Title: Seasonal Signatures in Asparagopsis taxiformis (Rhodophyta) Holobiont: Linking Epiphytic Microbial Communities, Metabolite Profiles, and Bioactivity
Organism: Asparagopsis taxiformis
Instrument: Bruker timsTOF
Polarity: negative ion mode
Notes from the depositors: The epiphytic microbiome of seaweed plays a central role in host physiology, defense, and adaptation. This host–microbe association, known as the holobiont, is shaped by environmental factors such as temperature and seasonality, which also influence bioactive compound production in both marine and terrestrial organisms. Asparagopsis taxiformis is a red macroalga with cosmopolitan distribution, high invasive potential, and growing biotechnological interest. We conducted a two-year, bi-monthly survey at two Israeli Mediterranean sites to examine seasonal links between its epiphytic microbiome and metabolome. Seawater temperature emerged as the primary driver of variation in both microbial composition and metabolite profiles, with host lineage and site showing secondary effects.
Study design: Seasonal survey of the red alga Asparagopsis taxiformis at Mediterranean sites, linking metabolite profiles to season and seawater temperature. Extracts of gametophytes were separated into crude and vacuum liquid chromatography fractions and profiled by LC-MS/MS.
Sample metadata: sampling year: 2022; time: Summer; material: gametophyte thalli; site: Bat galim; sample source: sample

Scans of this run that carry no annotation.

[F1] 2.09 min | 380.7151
126.9051;1000
380.7122;176

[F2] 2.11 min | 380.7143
126.9052;1000
380.7150;202

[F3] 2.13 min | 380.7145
126.9053;1000
380.7127;122

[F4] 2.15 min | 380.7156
126.9054;1000
380.7152;112

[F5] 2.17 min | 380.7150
126.9052;1000
380.7128;89

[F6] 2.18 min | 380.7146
126.9047;1000
380.7157;116

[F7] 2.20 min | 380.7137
126.9052;1000
380.7147;113

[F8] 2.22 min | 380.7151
126.9051;1000
380.7170;134

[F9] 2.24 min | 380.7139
126.9049;1000
380.7138;156

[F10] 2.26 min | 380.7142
126.9049;1000
380.7138;209

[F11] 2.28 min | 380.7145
126.9049;1000
380.7144;160

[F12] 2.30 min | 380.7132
126.9050;1000
380.7155;200

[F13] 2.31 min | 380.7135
126.9053;1000
380.7139;126

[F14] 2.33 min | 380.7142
126.9050;1000
380.7135;148

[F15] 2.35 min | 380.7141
126.9050;1000
380.7119;124

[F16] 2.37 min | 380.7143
126.9049;1000
380.7149;74

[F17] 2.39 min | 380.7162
126.9051;1000
380.7147;63

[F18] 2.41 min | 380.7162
126.9051;1000
380.7146;137

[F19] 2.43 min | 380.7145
126.9054;1000
380.7136;123

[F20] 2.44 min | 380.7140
126.9049;1000
380.7142;97

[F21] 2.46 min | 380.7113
126.9050;1000
380.7156;138

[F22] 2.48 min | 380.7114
126.9053;1000
380.7147;145

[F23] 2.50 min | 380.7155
126.9051;1000
380.7148;162

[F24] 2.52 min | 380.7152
126.9051;1000
380.7156;142

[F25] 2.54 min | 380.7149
126.9050;1000
380.7150;136

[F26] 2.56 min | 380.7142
126.9051;1000
380.7146;92

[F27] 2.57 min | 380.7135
126.9052;1000
380.7135;155

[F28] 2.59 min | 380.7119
126.9048;1000
380.7139;125

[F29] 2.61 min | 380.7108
126.9052;1000
380.7155;151

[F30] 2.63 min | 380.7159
126.9053;1000
380.7148;167

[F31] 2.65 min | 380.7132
126.9051;1000
380.7139;183

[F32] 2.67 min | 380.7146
126.9052;1000
380.7147;129

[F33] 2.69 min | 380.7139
126.9051;1000
380.7134;83

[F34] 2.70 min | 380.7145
126.9052;1000
380.7143;132

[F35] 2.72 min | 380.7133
126.9049;1000
380.7137;107

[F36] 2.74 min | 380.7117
126.9051;1000
380.7140;135

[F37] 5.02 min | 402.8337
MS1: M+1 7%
126.9052;674
190.9458;76
402.8346;1000

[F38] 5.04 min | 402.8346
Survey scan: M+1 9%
126.9050;1000
402.8336;839

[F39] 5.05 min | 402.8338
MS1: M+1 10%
126.9053;1000
343.8202;73
402.8344;830

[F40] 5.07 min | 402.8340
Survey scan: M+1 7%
126.9059;983
402.8331;1000

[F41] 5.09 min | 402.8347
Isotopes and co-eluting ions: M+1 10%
126.9049;1000
402.8343;997

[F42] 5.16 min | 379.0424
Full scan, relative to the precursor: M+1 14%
126.9048;1000

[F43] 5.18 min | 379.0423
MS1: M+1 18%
126.9051;1000

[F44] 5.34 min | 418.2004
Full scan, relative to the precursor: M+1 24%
126.9041;582
178.0633;388
418.2028;1000

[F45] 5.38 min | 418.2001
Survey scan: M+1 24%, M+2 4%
126.9047;658
163.0884;236
190.0971;457
201.1125;191
202.1166;296
418.2031;1000

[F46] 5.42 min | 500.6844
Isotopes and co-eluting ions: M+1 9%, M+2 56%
126.9063;456
212.0809;287
242.8323;287
355.8050;309
418.1976;279
440.1858;1000

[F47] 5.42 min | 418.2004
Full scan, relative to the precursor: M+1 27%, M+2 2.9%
122.0809;246
126.9050;778
163.0879;585
190.0958;316
190.1031;398
199.0975;310
234.0432;240
307.1920;216
310.1314;374
326.1170;222
418.2036;1000

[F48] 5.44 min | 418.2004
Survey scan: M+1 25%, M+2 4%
126.9049;430
163.0856;530
172.0887;510
190.0997;1000
191.1034;520
310.1284;390
418.1963;980

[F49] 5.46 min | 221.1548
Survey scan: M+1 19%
220.1454;403
221.1550;1000

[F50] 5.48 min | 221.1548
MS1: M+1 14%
107.0559;428
221.1563;1000

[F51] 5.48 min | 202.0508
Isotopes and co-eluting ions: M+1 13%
115.0412;637
142.0273;428
144.0462;604
160.0368;417
202.0494;1000

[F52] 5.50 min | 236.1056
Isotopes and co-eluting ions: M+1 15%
192.1170;1000

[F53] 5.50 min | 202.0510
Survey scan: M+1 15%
115.0438;1000
116.0469;583
142.0295;903
143.0368;815
144.0453;670
159.0349;476
174.0573;650
202.0535;563

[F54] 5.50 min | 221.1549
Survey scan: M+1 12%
221.1534;1000

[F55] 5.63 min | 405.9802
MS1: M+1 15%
114.0200;1000
142.0152;321
174.0387;96

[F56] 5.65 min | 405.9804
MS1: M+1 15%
114.0204;1000
126.9046;172
142.0145;179
174.0390;277

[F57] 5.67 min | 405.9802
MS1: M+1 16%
114.0200;1000
126.9036;388
142.0133;295
174.0418;611

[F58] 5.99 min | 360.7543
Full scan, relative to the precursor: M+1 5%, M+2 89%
202.9185;1000

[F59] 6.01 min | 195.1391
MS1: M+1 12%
179.1073;1000

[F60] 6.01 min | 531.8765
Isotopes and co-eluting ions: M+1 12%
114.0208;1000
126.9058;351
142.0144;573
174.0415;382
531.8748;330

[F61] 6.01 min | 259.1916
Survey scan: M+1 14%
213.1867;649
259.1930;1000

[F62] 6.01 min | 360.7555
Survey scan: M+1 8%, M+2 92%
126.9046;1000

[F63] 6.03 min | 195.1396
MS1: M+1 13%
195.1354;1000
